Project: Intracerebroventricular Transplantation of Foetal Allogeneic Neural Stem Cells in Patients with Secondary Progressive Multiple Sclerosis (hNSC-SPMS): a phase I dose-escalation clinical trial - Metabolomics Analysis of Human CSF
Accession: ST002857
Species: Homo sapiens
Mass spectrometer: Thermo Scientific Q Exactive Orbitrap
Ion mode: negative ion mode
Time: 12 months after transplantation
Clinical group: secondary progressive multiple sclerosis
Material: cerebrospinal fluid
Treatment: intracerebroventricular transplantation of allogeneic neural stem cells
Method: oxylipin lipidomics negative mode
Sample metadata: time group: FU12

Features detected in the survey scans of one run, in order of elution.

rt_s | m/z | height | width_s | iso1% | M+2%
114 | 176.092 | 3.3e4 | 59 | - | -
114 | 117.927 | 3.3e5 | 147 | 9 | -
114 | 191.093 | 9.1e4 | 66 | - | -
114 | 260.916 | 2.3e4 | 21 | - | -
115 | 114.933 | 1.0e5 | 140 | - | -
115 | 275.152 | 2.3e4 | 39 | - | -
115 | 209.822 | 2.2e4 | 22 | - | -
115 | 212.094 | 2.1e4 | 12 | - | -
115 | 216.853 | 4.6e4 | 97 | - | -
115 | 231.931 | 3.4e4 | 139 | - | -
115 | 211.108 | 2.1e4 | 2 | - | -
116 | 255.135 | 4.2e4 | 8 | - | -
116 | 243.018 | 7.1e4 | 3 | - | -
116 | 225.074 | 2.3e4 | 5 | - | -
117 | 157.086 | 1.5e5 | 31 | - | -
117 | 228.942 | 2.4e4 | 18 | - | -
117 | 152.967 | 2.2e4 | 2 | - | -
118 | 261.135 | 4.2e4 | 25 | - | -
118 | 131.035 | 7.3e4 | 3 | - | -
118 | 148.918 | 3.5e4 | 135 | - | -
118 | 178.993 | 2.1e4 | 14 | - | -
118 | 127.075 | 2.0e4 | 52 | - | -
119 | 136.894 | 4.2e4 | 80 | - | -
120 | 118.926 | 8.9e4 | 80 | - | -
121 | 155.107 | 3.2e4 | 18 | - | -
122 | 345.156 | 3.4e4 | 4 | - | -
123 | 273.098 | 3.8e4 | 24 | - | -
123 | 288.090 | 2.5e4 | 2 | - | -
123 | 335.961 | 2.1e4 | 14 | - | -
124 | 249.023 | 5.1e4 | 4 | - | -
124 | 213.077 | 3.0e4 | 48 | - | -
125 | 297.135 | 5.3e4 | 7 | - | -
125 | 343.140 | 4.3e4 | 3 | - | -
125 | 224.093 | 2.9e4 | 21 | - | -
126 | 209.045 | 2.3e4 | 3 | - | -
126 | 236.912 | 2.3e4 | 22 | - | -
127 | 209.079 | 5.5e4 | 14 | - | -
127 | 144.045 | 4.8e4 | 118 | - | -
127 | 188.100 | 3.4e4 | 12 | - | -
127 | 543.281 | 2.2e4 | 2 | - | -
128 | 249.978 | 1.2e5 | 9 | - | -
128 | 226.997 | 3.6e4 | 26 | - | -
128 | 161.012 | 3.2e4 | 86 | - | -
128 | 154.995 | 2.5e4 | 62 | - | -
128 | 327.145 | 2.2e4 | 12 | - | -
128 | 292.987 | 2.1e4 | 27 | - | -
129 | 301.932 | 5.5e4 | 5 | - | -
129 | 197.082 | 2.6e4 | 35 | - | -
129 | 307.948 | 1.2e5 | 5 | - | -
129 | 359.946 | 5.5e4 | 6 | - | -
129 | 349.917 | 2.8e4 | 6 | - | -
129 | 269.151 | 2.3e4 | 71 | - | -
130 | 255.011 | 2.3e5 | 4 | - | -
130 | 143.070 | 9.0e4 | 150 | - | -
130 | 310.931 | 8.5e4 | 4 | - | -
130 | 419.977 | 6.4e4 | 3 | 30 | 49
130 | 375.053 | 5.2e4 | 3 | - | -
130 | 499.949 | 4.9e4 | 5 | - | -
130 | 241.108 | 4.4e4 | 33 | - | -
130 | 291.903 | 4.0e4 | 5 | - | -
130 | 273.135 | 3.2e4 | 54 | - | -
130 | 381.026 | 2.9e4 | 3 | - | -
130 | 255.124 | 2.9e4 | 34 | - | -
130 | 441.959 | 2.7e4 | 3 | - | -
130 | 229.011 | 2.6e4 | 3 | - | -
130 | 315.920 | 2.2e4 | 3 | - | -
130 | 301.006 | 2.0e4 | 10 | - | -
130 | 264.966 | 2.5e5 | 4 | - | -
130 | 211.046 | 2.0e5 | 3 | - | -
130 | 431.962 | 2.0e5 | 4 | 21 | -
130 | 281.010 | 1.4e5 | 4 | - | -
130 | 382.005 | 1.0e5 | 3 | 22 | -
130 | 451.988 | 9.4e4 | 3 | 31 | -
130 | 253.015 | 7.7e4 | 4 | - | -
130 | 247.963 | 6.9e4 | 5 | - | -
130 | 254.937 | 6.3e4 | 5 | - | -
130 | 227.016 | 6.0e4 | 5 | - | -
130 | 267.964 | 5.9e4 | 3 | - | -
130 | 407.984 | 5.8e4 | 4 | - | -
130 | 355.047 | 5.7e4 | 3 | - | -
130 | 289.906 | 5.1e4 | 5 | - | -
130 | 307.932 | 5.0e4 | 4 | - | -
130 | 308.930 | 4.9e4 | 3 | - | -
130 | 304.933 | 4.8e4 | 4 | - | -
130 | 312.934 | 3.0e4 | 3 | - | -
130 | 496.015 | 2.9e4 | 3 | - | -
130 | 306.931 | 2.9e4 | 3 | - | -
130 | 326.926 | 2.7e4 | 4 | - | -
130 | 223.376 | 2.3e4 | 7 | - | -
130 | 315.929 | 2.2e4 | 4 | - | -
130 | 165.261 | 2.2e4 | 2 | - | -
130 | 256.010 | 2.1e4 | 3 | - | -
130 | 299.935 | 1.4e5 | 6 | - | -
130 | 220.976 | 9.1e4 | 4 | - | -
130 | 223.974 | 4.7e4 | 4 | - | -
130 | 265.965 | 3.5e4 | 4 | - | -
130 | 307.969 | 3.3e4 | 7 | - | -
130 | 335.889 | 3.0e4 | 4 | - | -
130 | 221.082 | 3.0e4 | 4 | - | -
130 | 279.031 | 2.4e4 | 5 | - | -
130 | 117.059 | 2.2e4 | 7 | - | -
131 | 307.984 | 1.3e5 | 6 | - | -
131 | 281.969 | 6.2e4 | 8 | - | -
131 | 199.097 | 5.8e4 | 40 | - | -
131 | 227.092 | 5.3e4 | 20 | - | -
131 | 278.994 | 4.8e4 | 5 | - | -
131 | 345.959 | 2.3e4 | 5 | - | -
131 | 375.167 | 2.3e4 | 5 | - | -
131 | 541.266 | 1.3e5 | 3 | 34 | -
131 | 155.070 | 3.1e4 | 65 | - | -
131 | 355.988 | 7.6e4 | 6 | - | -
131 | 243.124 | 7.5e4 | 13 | - | -
131 | 311.961 | 4.0e4 | 5 | - | -
131 | 168.989 | 2.8e4 | 17 | - | -
132 | 310.963 | 6.3e4 | 6 | - | -
132 | 216.124 | 3.4e4 | 145 | - | -
132 | 301.072 | 2.8e4 | 2 | - | -
132 | 285.135 | 2.7e4 | 27 | - | -
132 | 225.113 | 3.5e4 | 21 | - | -
132 | 322.000 | 2.7e4 | 8 | - | -
132 | 315.145 | 2.5e4 | 22 | - | -
132 | 151.039 | 2.3e4 | 76 | - | -
133 | 407.208 | 5.2e4 | 2 | - | -
133 | 422.071 | 3.1e4 | 2 | - | -
133 | 283.119 | 2.2e4 | 20 | - | -
133 | 185.100 | 3.0e4 | 2 | - | -
133 | 327.975 | 2.5e4 | 4 | - | -
133 | 167.107 | 2.5e4 | 6 | - | -
133 | 141.055 | 2.3e4 | 32 | - | -
133 | 211.097 | 4.7e4 | 11 | - | -
133 | 348.034 | 3.4e4 | 2 | - | -
133 | 409.224 | 2.5e4 | 2 | - | -
134 | 275.151 | 2.2e4 | 4 | - | -
134 | 269.140 | 2.1e4 | 35 | - | -
135 | 121.028 | 1.2e5 | 153 | - | -
135 | 138.019 | 8.9e4 | 3 | - | -
135 | 169.086 | 3.7e4 | 48 | - | -
135 | 216.966 | 2.5e4 | 65 | - | -
135 | 210.950 | 2.5e4 | 69 | - | -
135 | 204.966 | 2.5e4 | 88 | - | -
135 | 539.250 | 1.5e5 | 3 | 33 | -
135 | 214.145 | 9.6e4 | 3 | - | -
135 | 171.019 | 4.0e4 | 146 | - | -
135 | 299.150 | 3.3e4 | 24 | - | -
135 | 330.927 | 3.2e4 | 2 | - | -
135 | 187.941 | 3.0e4 | 64 | - | -
135 | 199.022 | 2.7e4 | 48 | - | -
135 | 225.915 | 2.5e4 | 34 | - | -
135 | 287.151 | 2.1e4 | 32 | - | -
135 | 495.224 | 9.1e4 | 3 | 27 | -
135 | 485.978 | 8.7e4 | 2 | 32 | -
135 | 291.016 | 8.6e4 | 2 | - | -
135 | 331.924 | 7.3e4 | 3 | - | -
135 | 311.003 | 6.2e4 | 3 | - | -
135 | 222.684 | 5.8e4 | 4 | - | -
135 | 215.009 | 4.9e4 | 148 | - | -
135 | 459.999 | 4.6e4 | 2 | - | -
135 | 297.957 | 3.2e4 | 2 | - | -
135 | 278.015 | 3.2e4 | 1 | - | -
135 | 572.112 | 3.1e4 | 90 | - | -
135 | 567.089 | 2.6e4 | 86 | - | -
135 | 323.962 | 2.2e4 | 2 | - | -
135 | 149.060 | 2.2e4 | 32 | - | -
136 | 187.097 | 2.5e5 | 16 | - | -
136 | 242.038 | 2.0e5 | 2 | - | -
136 | 277.016 | 1.9e5 | 3 | - | -
136 | 535.997 | 1.7e5 | 2 | 41 | 31
136 | 339.956 | 1.6e5 | 2 | - | -
136 | 226.007 | 1.6e5 | 2 | - | -
136 | 223.375 | 1.6e5 | 2 | - | -
136 | 222.679 | 1.4e5 | 2 | - | -
136 | 287.045 | 1.4e5 | 2 | - | -
136 | 243.036 | 1.3e5 | 2 | - | -
136 | 227.004 | 1.2e5 | 2 | - | -
136 | 279.013 | 9.2e4 | 2 | - | -
136 | 343.962 | 9.1e4 | 3 | - | -
136 | 235.944 | 6.8e4 | 70 | - | -
136 | 296.959 | 6.6e4 | 2 | - | -
136 | 309.014 | 5.6e4 | 2 | - | -
136 | 167.019 | 5.6e4 | 4 | - | -
136 | 365.904 | 5.2e4 | 3 | - | -
136 | 273.021 | 4.6e4 | 4 | - | -
136 | 331.071 | 4.0e4 | 1 | - | -
136 | 507.959 | 3.9e4 | 3 | - | -
136 | 342.964 | 3.6e4 | 2 | - | -
136 | 145.930 | 3.4e4 | 40 | - | -
136 | 333.934 | 3.2e4 | 2 | - | -
136 | 324.992 | 3.0e4 | 2 | - | -
136 | 298.954 | 3.0e4 | 2 | - | -
136 | 335.961 | 2.6e4 | 8 | - | -
136 | 104.953 | 2.6e4 | 38 | - | -
136 | 117.059 | 2.4e4 | 4 | - | -
136 | 263.009 | 2.4e4 | 78 | - | -
136 | 160.974 | 2.3e4 | 11 | - | -
136 | 189.956 | 2.3e4 | 48 | - | -
136 | 287.942 | 2.2e4 | 31 | - | -
136 | 366.985 | 2.3e5 | 2 | - | -
136 | 329.927 | 1.6e5 | 3 | - | -
136 | 348.974 | 1.6e5 | 2 | - | -
136 | 166.993 | 1.2e5 | 4 | - | -
136 | 183.246 | 1.0e5 | 3 | - | -
136 | 118.926 | 8.2e4 | 7 | - | -
136 | 182.728 | 7.9e4 | 2 | - | -
136 | 340.965 | 6.4e4 | 3 | - | -
136 | 250.976 | 5.4e4 | 3 | - | -
136 | 257.103 | 4.8e4 | 27 | - | -
136 | 285.003 | 4.1e4 | 3 | - | -
136 | 331.009 | 3.8e4 | 2 | - | -
136 | 367.901 | 3.7e4 | 2 | - | -
136 | 218.965 | 3.5e4 | 3 | - | -
136 | 125.096 | 3.0e4 | 16 | - | -
136 | 344.961 | 2.7e4 | 1 | - | -
136 | 167.071 | 2.6e4 | 22 | - | -
136 | 647.129 | 2.4e4 | 48 | - | -
136 | 299.114 | 2.3e4 | 3 | - | -
136 | 125.060 | 2.1e4 | 20 | - | -
136 | 153.091 | 4.1e4 | 16 | - | -
136 | 255.197 | 3.7e4 | 145 | - | -
136 | 283.265 | 3.1e4 | 95 | - | -
136 | 333.963 | 3.0e4 | 49 | - | -
136 | 210.983 | 2.4e4 | 2 | - | -
136 | 745.139 | 2.4e4 | 81 | - | -
136 | 311.150 | 2.3e4 | 7 | - | -
136 | 375.166 | 2.3e4 | 2 | - | -
136 | 238.672 | 2.1e4 | 1 | - | -
137 | 171.102 | 2.2e5 | 26 | 13 | -
137 | 180.973 | 1.1e5 | 71 | - | -
137 | 145.086 | 6.9e4 | 61 | - | -
137 | 357.924 | 4.1e4 | 63 | - | -
137 | 239.090 | 4.0e4 | 14 | - | -
137 | 329.161 | 2.4e4 | 31 | - | -
137 | 179.936 | 2.4e4 | 56 | - | -
137 | 304.992 | 2.1e4 | 3 | - | -
137 | 213.113 | 5.3e4 | 28 | - | -
137 | 409.223 | 3.9e4 | 2 | - | -
137 | 182.732 | 3.4e4 | 3 | - | -
137 | 232.988 | 3.0e4 | 67 | - | -
137 | 234.911 | 2.5e4 | 44 | - | -
137 | 335.917 | 2.3e4 | 63 | - | -
137 | 200.881 | 2.2e4 | 80 | - | -
137 | 290.941 | 2.2e4 | 51 | - | -
137 | 435.082 | 3.5e4 | 135 | - | -
137 | 138.066 | 2.0e4 | 56 | - | -
138 | 161.961 | 5.1e4 | 66 | - | -
138 | 573.109 | 3.7e4 | 94 | - | -
138 | 229.069 | 2.5e4 | 50 | - | -
138 | 164.930 | 2.3e4 | 45 | - | -
138 | 156.998 | 3.7e4 | 95 | - | -
139 | 218.982 | 2.5e5 | 141 | 6 | -
139 | 305.088 | 3.1e4 | 5 | - | -
139 | 406.021 | 8.8e4 | 3 | - | -
139 | 150.988 | 7.9e4 | 3 | - | -
139 | 361.024 | 6.4e4 | 3 | - | -
139 | 351.130 | 6.3e4 | 2 | - | -
139 | 576.116 | 4.6e4 | 2 | - | -
139 | 363.024 | 4.0e4 | 3 | - | -
139 | 243.088 | 3.0e4 | 3 | - | -
139 | 351.068 | 2.4e4 | 2 | - | -
139 | 353.993 | 2.2e4 | 3 | - | -
140 | 297.075 | 2.9e5 | 3 | 10 | 44
140 | 364.022 | 9.9e4 | 3 | - | -
140 | 405.192 | 9.6e4 | 2 | - | -
140 | 506.037 | 9.1e4 | 2 | 26 | -
140 | 329.176 | 6.8e4 | 2 | - | -
140 | 341.065 | 5.3e4 | 3 | - | -
140 | 259.083 | 5.0e4 | 5 | - | -
140 | 261.539 | 4.9e4 | 2 | - | -
140 | 323.054 | 4.7e4 | 3 | - | -
140 | 385.964 | 4.2e4 | 3 | - | -
140 | 487.183 | 3.9e4 | 2 | - | -
140 | 395.992 | 3.6e4 | 2 | - | -
140 | 329.074 | 3.3e4 | 3 | - | -
140 | 315.084 | 2.8e4 | 3 | - | -
140 | 387.961 | 2.7e4 | 2 | - | -
140 | 282.995 | 2.6e4 | 4 | - | -
140 | 171.946 | 2.5e4 | 67 | - | -
140 | 432.010 | 2.3e4 | 2 | - | -
140 | 303.003 | 2.3e4 | 3 | - | -
140 | 301.006 | 1.4e5 | 3 | - | -
140 | 301.023 | 6.5e4 | 3 | - | -
140 | 240.064 | 5.7e4 | 108 | - | -
140 | 303.145 | 4.8e4 | 4 | - | -
140 | 245.139 | 3.6e4 | 12 | - | -
140 | 300.026 | 9.1e4 | 3 | - | -
140 | 353.014 | 3.0e4 | 3 | - | -
140 | 302.006 | 2.2e4 | 4 | - | -
140 | 283.155 | 2.2e4 | 17 | - | -
140 | 292.995 | 2.1e4 | 2 | - | -
142 | 118.926 | 7.1e4 | 3 | - | -
142 | 257.140 | 5.0e4 | 20 | - | -
142 | 236.912 | 2.5e4 | 70 | - | -
142 | 331.192 | 6.7e4 | 2 | - | -
142 | 397.178 | 5.6e4 | 2 | - | -
143 | 193.050 | 3.6e4 | 5 | - | -
143 | 481.244 | 2.3e4 | 2 | - | -
144 | 286.970 | 2.8e4 | 96 | - | -
144 | 411.158 | 2.2e5 | 4 | 22 | 30
144 | 500.090 | 3.9e4 | 88 | - | -
144 | 428.093 | 2.9e4 | 3 | - | -
144 | 465.213 | 2.3e4 | 5 | - | -
145 | 645.131 | 3.1e4 | 91 | 66 | -
145 | 127.039 | 3.0e4 | 5 | - | -
145 | 541.266 | 2.9e4 | 3 | - | -
145 | 222.679 | 6.2e4 | 2 | - | -
145 | 447.064 | 4.2e4 | 13 | - | -
145 | 226.997 | 4.1e4 | 67 | - | -
145 | 271.228 | 3.4e4 | 126 | - | -
145 | 193.098 | 2.7e4 | 28 | - | -
145 | 355.029 | 2.4e4 | 2 | - | -
145 | 535.997 | 2.9e5 | 2 | 44 | 29
145 | 242.038 | 1.8e5 | 2 | - | -
145 | 291.016 | 1.6e5 | 2 | - | -
145 | 227.004 | 1.4e5 | 3 | - | -
145 | 243.036 | 1.4e5 | 3 | - | -
145 | 343.962 | 1.2e5 | 2 | - | -
145 | 277.016 | 1.2e5 | 3 | - | -
145 | 365.904 | 1.2e5 | 3 | 18 | 70
145 | 385.962 | 1.0e5 | 3 | - | -
145 | 357.008 | 1.0e5 | 3 | - | -
145 | 375.933 | 9.3e4 | 3 | - | -
145 | 485.978 | 9.1e4 | 3 | - | -
145 | 331.009 | 8.0e4 | 3 | - | -
145 | 340.964 | 7.4e4 | 3 | - | -
145 | 287.045 | 7.1e4 | 3 | - | -
145 | 279.013 | 5.9e4 | 2 | - | -
145 | 309.014 | 5.8e4 | 3 | - | -
145 | 283.086 | 3.8e4 | 2 | - | -
145 | 342.964 | 3.3e4 | 2 | - | -
145 | 459.999 | 2.5e4 | 2 | - | -
145 | 756.074 | 2.5e4 | 2 | - | -
145 | 329.927 | 2.4e4 | 3 | - | -
145 | 330.935 | 2.4e4 | 1 | - | -
145 | 372.066 | 2.3e4 | 85 | - | -
145 | 154.898 | 2.1e4 | 26 | - | -
146 | 655.160 | 2.6e5 | 172 | - | -
146 | 226.006 | 2.2e5 | 3 | - | -
146 | 185.118 | 1.1e5 | 86 | - | -
146 | 499.090 | 1.1e5 | 88 | - | -
146 | 498.094 | 7.6e4 | 87 | - | -
146 | 118.926 | 6.8e4 | 5 | - | -
146 | 551.148 | 5.8e4 | 89 | 39 | -
146 | 383.983 | 3.6e4 | 2 | - | -
146 | 377.930 | 3.5e4 | 3 | - | -
146 | 331.071 | 3.5e4 | 3 | - | -
146 | 273.098 | 2.1e4 | 24 | - | -
146 | 300.026 | 1.2e5 | 3 | - | -
146 | 223.376 | 7.7e4 | 3 | - | -
146 | 222.684 | 4.3e4 | 2 | - | -
146 | 353.014 | 3.5e4 | 2 | - | -
146 | 367.014 | 2.5e4 | 2 | - | -
146 | 403.198 | 2.4e4 | 5 | - | -
146 | 301.023 | 9.6e4 | 3 | - | -
147 | 270.079 | 1.7e5 | 2 | 17 | -
147 | 227.129 | 5.1e4 | 41 | - | -
148 | 327.974 | 3.3e4 | 5 | - | -
148 | 289.166 | 3.1e4 | 3 | - | -
148 | 178.948 | 2.3e4 | 86 | - | -
148 | 201.113 | 1.4e5 | 11 | 14 | -
149 | 302.005 | 2.8e4 | 3 | - | -
149 | 223.094 | 2.5e4 | 7 | - | -
149 | 301.006 | 1.6e5 | 3 | - | -
149 | 285.090 | 3.1e4 | 2 | - | -
149 | 282.995 | 2.5e4 | 9 | - | -
150 | 271.119 | 4.0e4 | 5 | - | -
150 | 375.025 | 2.3e4 | 12 | - | -
150 | 104.927 | 2.2e4 | 60 | - | -
150 | 145.966 | 2.2e4 | 59 | - | -
150 | 228.160 | 1.5e5 | 3 | - | -
150 | 159.102 | 1.3e5 | 4 | - | -
151 | 239.129 | 2.1e4 | 17 | - | -
151 | 170.832 | 2.5e4 | 74 | - | -
152 | 300.026 | 1.1e5 | 3 | - | -
152 | 301.023 | 7.6e4 | 3 | - | -
152 | 235.926 | 7.1e4 | 71 | - | -
152 | 253.955 | 4.7e4 | 66 | - | -
152 | 195.102 | 2.9e4 | 2 | - | -
152 | 353.014 | 2.4e4 | 2 | - | -
152 | 367.014 | 2.3e4 | 3 | - | -
152 | 166.086 | 3.3e4 | 134 | - | -
153 | 200.858 | 2.1e4 | 71 | - | -
154 | 118.926 | 6.8e4 | 3 | - | -
154 | 409.223 | 6.1e4 | 2 | - | -
155 | 237.044 | 3.2e4 | 5 | - | -
155 | 221.983 | 2.4e4 | 68 | - | -
155 | 255.160 | 2.3e4 | 48 | - | -
155 | 152.978 | 5.0e4 | 71 | - | -
155 | 359.150 | 2.2e4 | 3 | - | -
156 | 271.155 | 5.9e4 | 8 | - | -
156 | 417.213 | 5.0e4 | 6 | - | -
156 | 287.150 | 3.1e4 | 11 | - | -
156 | 209.045 | 3.1e4 | 2 | - | -
157 | 487.255 | 5.2e4 | 4 | - | -
157 | 207.931 | 4.4e4 | 62 | - | -
158 | 367.159 | 8.6e4 | 2 | - | -
159 | 193.090 | 7.4e4 | 3 | 23 | -
159 | 118.926 | 6.6e4 | 5 | - | -
159 | 287.045 | 3.0e5 | 3 | - | -
159 | 242.038 | 2.3e5 | 3 | 10 | -
159 | 211.046 | 2.1e5 | 3 | - | -
159 | 243.036 | 1.7e5 | 3 | - | -
